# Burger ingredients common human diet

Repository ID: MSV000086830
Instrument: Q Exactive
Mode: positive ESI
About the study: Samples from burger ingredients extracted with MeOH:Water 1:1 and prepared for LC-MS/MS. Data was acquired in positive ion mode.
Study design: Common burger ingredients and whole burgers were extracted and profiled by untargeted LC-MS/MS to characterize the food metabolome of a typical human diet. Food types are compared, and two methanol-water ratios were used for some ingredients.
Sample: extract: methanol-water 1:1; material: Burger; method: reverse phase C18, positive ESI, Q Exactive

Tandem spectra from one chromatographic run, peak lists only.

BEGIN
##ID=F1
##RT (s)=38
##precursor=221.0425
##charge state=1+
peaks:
104.1071 <1.00>
221.0432 <0.13>
201.0522 <0.10>
192.0469 <0.08>
203.0528 <0.07>
74.0604 <0.04>
162.0363 <0.03>
73.0288 <0.03>
171.0419 <0.03>
200.0446 <0.03>
156.0364 <0.02>
85.0285 <0.02>
129.0312 <0.02>
153.0311 <0.02>
END

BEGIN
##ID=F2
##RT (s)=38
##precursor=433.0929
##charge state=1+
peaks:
365.1061 <1.00>
267.0457 <0.54>
387.1352 <0.41>
90.0552 <0.28>
251.0617 <0.23>
207.0242 <0.10>
223.0664 <0.08>
147.0031 <0.08>
104.9923 <0.07>
91.0584 <0.07>
279.0939 <0.04>
177.0137 <0.03>
225.0350 <0.03>
265.0767 <0.03>
END

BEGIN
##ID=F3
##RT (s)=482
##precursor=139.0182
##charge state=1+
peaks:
56.9654 <1.00>
97.9915 <0.08>
116.0020 <0.04>
97.0650 <0.02>
END

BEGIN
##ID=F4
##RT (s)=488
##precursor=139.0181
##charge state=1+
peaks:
56.9654 <1.00>
97.9915 <0.08>
116.0020 <0.03>
END

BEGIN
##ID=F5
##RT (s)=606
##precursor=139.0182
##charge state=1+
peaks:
56.9654 <1.00>
97.9915 <0.09>
116.0022 <0.04>
98.0967 <0.02>
END

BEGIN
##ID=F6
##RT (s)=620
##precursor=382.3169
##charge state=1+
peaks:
103.0756 <1.00>
382.3171 <0.73>
59.0498 <0.10>
98.1101 <0.07>
END

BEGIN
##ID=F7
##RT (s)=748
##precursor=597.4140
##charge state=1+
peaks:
597.4150 <1.00>
261.1467 <0.71>
317.1729 <0.15>
81.0703 <0.08>
325.0232 <0.06>
215.2690 <0.06>
135.0121 <0.05>
END

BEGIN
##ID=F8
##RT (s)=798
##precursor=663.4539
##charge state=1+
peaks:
495.2674 <1.00>
439.2039 <0.68>
551.3289 <0.41>
383.1416 <0.35>
57.0704 <0.17>
607.3926 <0.15>
327.0790 <0.12>
663.4476 <0.10>
91.8893 <0.07>
560.2348 <0.06>
507.8285 <0.05>
200.2411 <0.05>
126.9343 <0.05>
59.9892 <0.05>
END

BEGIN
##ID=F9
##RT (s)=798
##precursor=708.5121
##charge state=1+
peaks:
495.2667 <1.00>
439.2038 <0.64>
551.3287 <0.39>
607.3922 <0.36>
383.1409 <0.34>
663.4562 <0.21>
57.0705 <0.11>
327.0786 <0.11>
55.0298 <0.03>
55.0272 <0.03>
END

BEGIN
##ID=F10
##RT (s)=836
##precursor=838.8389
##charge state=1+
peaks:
226.9519 <1.00>
158.9645 <0.37>
90.9769 <0.27>
362.9268 <0.13>
430.9153 <0.10>
294.9389 <0.04>
183.9910 <0.02>
551.3541 <0.02>
END

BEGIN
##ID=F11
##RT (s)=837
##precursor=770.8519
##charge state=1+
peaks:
226.9519 <1.00>
158.9643 <0.52>
90.9768 <0.44>
362.9271 <0.15>
430.9135 <0.07>
294.9394 <0.03>
END

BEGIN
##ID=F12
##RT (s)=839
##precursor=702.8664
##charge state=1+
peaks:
226.9519 <1.00>
158.9644 <0.50>
90.9768 <0.45>
362.9268 <0.16>
294.9391 <0.06>
430.9153 <0.03>
END
